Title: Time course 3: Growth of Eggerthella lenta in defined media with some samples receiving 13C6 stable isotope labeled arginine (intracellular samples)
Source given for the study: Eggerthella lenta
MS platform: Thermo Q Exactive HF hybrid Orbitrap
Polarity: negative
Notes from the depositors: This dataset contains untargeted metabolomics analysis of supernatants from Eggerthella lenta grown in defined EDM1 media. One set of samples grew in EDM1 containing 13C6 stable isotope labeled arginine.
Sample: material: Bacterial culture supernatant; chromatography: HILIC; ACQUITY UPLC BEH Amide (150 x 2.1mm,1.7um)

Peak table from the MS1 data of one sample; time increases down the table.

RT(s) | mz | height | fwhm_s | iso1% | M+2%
486 | 148.9702 | 1.4e4 | 21 | - | -
487 | 165.8945 | 5.6e4 | 20 | - | -
487 | 119.9076 | 5.1e4 | 21 | - | -
487 | 257.8194 | 4.1e4 | 6 | - | -
487 | 335.8914 | 3.5e4 | 14 | - | -
487 | 315.8338 | 2.4e4 | 7 | - | -
487 | 317.8305 | 1.6e4 | 6 | - | -
487 | 136.9099 | 1.5e4 | 20 | - | -
487 | 196.8772 | 1.5e4 | 12 | - | -
487 | 386.8418 | 1.4e4 | 9 | - | -
487 | 101.9340 | 1.8e5 | 4 | - | -
487 | 194.9244 | 2.5e4 | 19 | - | -
487 | 239.9033 | 2.3e4 | 6 | - | -
487 | 217.0467 | 2.3e4 | 4 | - | -
487 | 200.8591 | 2.0e4 | 15 | - | -
487 | 137.8919 | 1.9e4 | 16 | - | -
487 | 178.9033 | 1.9e4 | 19 | - | -
487 | 260.9165 | 1.9e4 | 6 | - | -
487 | 211.8856 | 1.5e4 | 14 | - | -
487 | 170.8333 | 1.4e4 | 6 | - | -
488 | 135.8948 | 5.4e4 | 17 | - | -
488 | 91.0065 | 3.8e4 | 11 | - | -
488 | 255.8224 | 3.8e4 | 6 | - | -
488 | 115.9267 | 3.0e4 | 11 | - | -
488 | 161.9137 | 2.9e4 | 11 | - | -
488 | 160.8421 | 2.3e4 | 12 | - | -
488 | 155.8657 | 2.2e4 | 9 | - | -
488 | 162.8392 | 2.0e4 | 14 | - | -
489 | 204.9446 | 2.3e4 | 11 | - | -
489 | 275.8800 | 2.3e4 | 19 | - | -
489 | 174.9562 | 2.2e4 | 17 | - | -
489 | 203.1039 | 2.2e4 | 31 | - | -
489 | 207.0512 | 1.6e4 | 19 | - | -
489 | 147.9470 | 1.5e4 | 11 | - | -
490 | 294.0292 | 1.5e5 | 3 | - | -
490 | 288.9898 | 1.3e5 | 8 | - | -
490 | 238.0683 | 1.2e5 | 3 | - | -
490 | 248.9221 | 1.1e5 | 3 | - | -
490 | 245.9475 | 3.0e4 | 2 | - | -
490 | 84.9388 | 2.4e4 | 11 | - | -
490 | 101.9415 | 1.7e4 | 27 | - | -
491 | 142.9441 | 5.4e4 | 12 | - | -
491 | 161.0392 | 3.8e4 | 7 | - | -
491 | 105.0216 | 2.6e4 | 3 | - | -
491 | 91.0192 | 5.6e4 | 11 | - | -
491 | 174.9865 | 3.8e4 | 5 | - | -
491 | 260.9772 | 3.8e4 | 7 | - | -
491 | 196.0285 | 3.8e4 | 5 | - | -
491 | 97.9314 | 3.0e4 | 21 | - | -
492 | 173.0931 | 1.2e5 | 4 | - | -
492 | 202.0126 | 1.2e5 | 7 | - | -
492 | 238.0101 | 8.1e4 | 9 | - | -
492 | 478.0747 | 6.9e4 | 6 | - | -
492 | 236.0599 | 6.9e4 | 5 | - | -
492 | 80.9748 | 6.1e4 | 7 | - | -
492 | 216.0280 | 5.8e4 | 5 | - | -
492 | 395.0663 | 5.6e4 | 7 | - | -
492 | 230.9670 | 5.3e4 | 30 | - | -
492 | 304.0527 | 4.7e4 | 6 | - | -
492 | 341.0302 | 4.0e4 | 6 | - | -
492 | 359.0163 | 3.4e4 | 5 | - | -
492 | 300.0268 | 3.3e4 | 5 | - | -
492 | 522.1276 | 2.9e4 | 3 | - | -
492 | 64.7453 | 2.2e4 | 6 | - | -
492 | 64.7734 | 2.1e4 | 7 | - | -
492 | 219.9758 | 2.0e4 | 7 | - | -
493 | 89.0245 | 2.0e5 | 13 | - | -
493 | 130.0510 | 2.0e5 | 23 | 17 | -
493 | 327.0789 | 1.9e5 | 8 | 13 | -
493 | 378.0376 | 1.7e5 | 5 | 19 | -
493 | 148.0438 | 1.4e5 | 25 | - | -
493 | 117.6906 | 1.4e5 | 4 | - | -
493 | 263.0170 | 1.2e5 | 3 | - | -
493 | 222.0442 | 1.2e5 | 6 | - | -
493 | 245.0952 | 9.7e4 | 3 | - | -
493 | 138.9706 | 9.7e4 | 3 | - | -
493 | 178.0179 | 8.0e4 | 3 | - | -
493 | 405.0218 | 7.9e4 | 8 | - | -
493 | 262.9735 | 6.8e4 | 9 | - | -
493 | 156.9760 | 5.2e4 | 5 | - | -
493 | 431.0611 | 5.0e4 | 5 | - | -
493 | 343.0526 | 4.7e4 | 7 | - | -
493 | 286.0266 | 3.5e4 | 5 | - | -
493 | 293.0290 | 3.4e4 | 4 | - | -
493 | 546.0611 | 2.8e4 | 5 | - | -
493 | 218.9765 | 2.7e4 | 6 | - | -
493 | 145.0143 | 2.4e4 | 6 | - | -
493 | 327.9948 | 2.3e4 | 6 | - | -
493 | 84.0091 | 2.3e4 | 7 | - | -
493 | 64.7462 | 1.8e4 | 7 | - | -
493 | 275.0654 | 1.8e5 | 6 | - | -
493 | 129.0195 | 1.2e5 | 8 | - | -
493 | 288.0255 | 6.3e4 | 5 | - | -
493 | 309.0587 | 5.2e4 | 2 | - | -
493 | 87.0088 | 4.8e4 | 9 | - | -
493 | 329.0036 | 4.5e4 | 7 | - | -
493 | 293.1762 | 4.4e4 | 5 | - | -
493 | 285.9376 | 3.7e4 | 5 | - | -
493 | 198.9793 | 3.4e4 | 9 | - | -
493 | 335.0393 | 3.1e4 | 7 | - | -
493 | 468.1187 | 2.8e4 | 3 | - | -
493 | 305.9975 | 2.5e4 | 11 | - | -
493 | 178.0511 | 2.2e4 | 9 | - | -
494 | 176.0097 | 1.7e5 | 10 | - | -
494 | 304.9847 | 1.5e5 | 7 | 15 | -
494 | 129.9364 | 1.4e5 | 20 | - | -
494 | 114.9341 | 1.2e5 | 36 | - | -
494 | 186.9340 | 1.2e5 | 12 | - | -
494 | 68.9958 | 1.2e5 | 21 | - | -
494 | 256.9849 | 1.1e5 | 6 | - | -
494 | 291.0294 | 1.1e5 | 6 | - | -
494 | 327.0057 | 1.1e5 | 7 | - | -
494 | 157.9313 | 9.3e4 | 10 | - | -
494 | 203.9368 | 8.7e4 | 10 | - | -
494 | 178.0067 | 8.4e4 | 9 | - | -
494 | 198.0773 | 7.7e4 | 7 | - | -
494 | 332.0319 | 6.3e4 | 5 | - | -
494 | 201.9735 | 6.2e4 | 8 | - | -
494 | 325.9976 | 6.2e4 | 6 | - | -
494 | 322.0130 | 4.5e4 | 11 | - | -
494 | 174.0883 | 3.9e4 | 4 | - | -
494 | 140.9862 | 3.9e4 | 47 | - | -
494 | 288.9367 | 3.7e4 | 6 | - | -
494 | 412.0874 | 3.7e4 | 5 | - | -
494 | 219.0026 | 3.6e4 | 6 | - | -
494 | 293.9387 | 3.1e4 | 3 | - | -
494 | 256.0860 | 3.1e4 | 6 | - | -
494 | 161.0457 | 3.0e4 | 14 | - | -
494 | 480.0752 | 2.5e4 | 7 | - | -
494 | 188.9417 | 2.0e5 | 13 | 15 | -
494 | 254.0260 | 1.2e5 | 11 | - | -
494 | 180.0666 | 6.9e4 | 4 | - | -
494 | 291.9364 | 4.2e4 | 7 | - | -
494 | 113.9890 | 2.5e4 | 30 | - | -
494 | 184.0075 | 2.4e4 | 28 | - | -
494 | 130.9366 | 1.9e4 | 8 | - | -
495 | 185.9475 | 1.0e5 | 13 | - | -
495 | 145.0620 | 6.8e4 | 4 | - | -
495 | 189.9404 | 5.7e4 | 13 | - | -
495 | 143.9521 | 4.6e4 | 13 | - | -
495 | 246.0597 | 3.6e4 | 5 | - | -
495 | 272.9948 | 3.0e4 | 3 | - | -
495 | 182.0571 | 2.7e4 | 3 | - | -
495 | 131.0351 | 2.3e4 | 12 | - | -
495 | 150.0488 | 2.2e4 | 3 | - | -
495 | 144.9545 | 2.1e4 | 4 | - | -
495 | 158.0460 | 1.9e4 | 8 | - | -
495 | 273.9430 | 1.6e4 | 4 | - | -
495 | 165.0227 | 1.5e4 | 18 | - | -
496 | 257.9691 | 7.3e4 | 10 | - | -
496 | 274.9979 | 4.0e4 | 8 | - | -
496 | 190.8885 | 3.5e4 | 14 | - | -
496 | 289.0656 | 2.0e4 | 6 | - | -
497 | 238.0682 | 8.9e4 | 8 | - | -
497 | 146.9218 | 5.6e4 | 17 | - | -
497 | 115.0401 | 3.6e4 | 15 | - | -
497 | 88.0405 | 3.1e4 | 59 | - | -
497 | 271.0162 | 2.3e4 | 5 | - | -
497 | 243.9972 | 2.2e4 | 5 | - | -
497 | 187.8889 | 2.1e4 | 5 | - | -
497 | 159.0776 | 1.9e4 | 4 | - | -
497 | 143.0543 | 1.7e4 | 6 | - | -
497 | 248.9220 | 1.7e5 | 20 | - | -
497 | 231.9210 | 5.3e4 | 9 | - | -
497 | 207.9470 | 4.2e4 | 14 | - | -
497 | 249.9424 | 3.8e4 | 14 | - | -
497 | 116.0255 | 2.8e4 | 31 | - | -
497 | 326.9668 | 2.5e4 | 12 | - | -
497 | 231.0923 | 2.3e4 | 8 | - | -
497 | 267.9529 | 2.3e4 | 9 | - | -
497 | 249.9224 | 2.0e4 | 5 | - | -
497 | 260.0501 | 1.5e4 | 11 | - | -
498 | 257.9951 | 4.9e4 | 11 | - | -
498 | 263.9816 | 3.4e4 | 8 | - | -
498 | 285.9635 | 2.5e4 | 9 | - | -
498 | 112.0404 | 2.5e4 | 11 | - | -
498 | 144.8911 | 2.5e4 | 13 | - | -
498 | 199.9420 | 2.3e4 | 6 | - | -
498 | 146.9277 | 2.3e4 | 19 | - | -
498 | 132.0125 | 2.2e4 | 7 | - | -
498 | 187.8945 | 2.2e4 | 10 | - | -
498 | 231.9682 | 1.9e4 | 6 | - | -
498 | 146.9686 | 1.7e4 | 6 | - | -
498 | 358.0085 | 1.7e4 | 4 | - | -
498 | 236.9507 | 1.5e4 | 4 | - | -
498 | 312.9562 | 1.4e4 | 13 | - | -
498 | 122.9756 | 1.4e4 | 15 | - | -
499 | 189.9971 | 7.3e4 | 13 | - | -
499 | 118.9242 | 6.3e4 | 21 | - | -
499 | 221.9029 | 4.8e4 | 12 | - | -
499 | 171.9470 | 3.7e4 | 20 | - | -
499 | 216.0988 | 2.3e4 | 3 | - | -
499 | 137.0357 | 1.9e4 | 21 | - | -
499 | 204.9322 | 1.9e4 | 12 | - | -
499 | 234.8724 | 1.7e4 | 15 | - | -
499 | 146.9327 | 1.6e4 | 16 | - | -
499 | 223.9003 | 1.5e4 | 11 | - | -
499 | 215.1151 | 6.1e4 | 4 | - | -
499 | 334.0241 | 2.2e4 | 4 | - | -
500 | 258.0710 | 9.3e4 | 4 | - | -
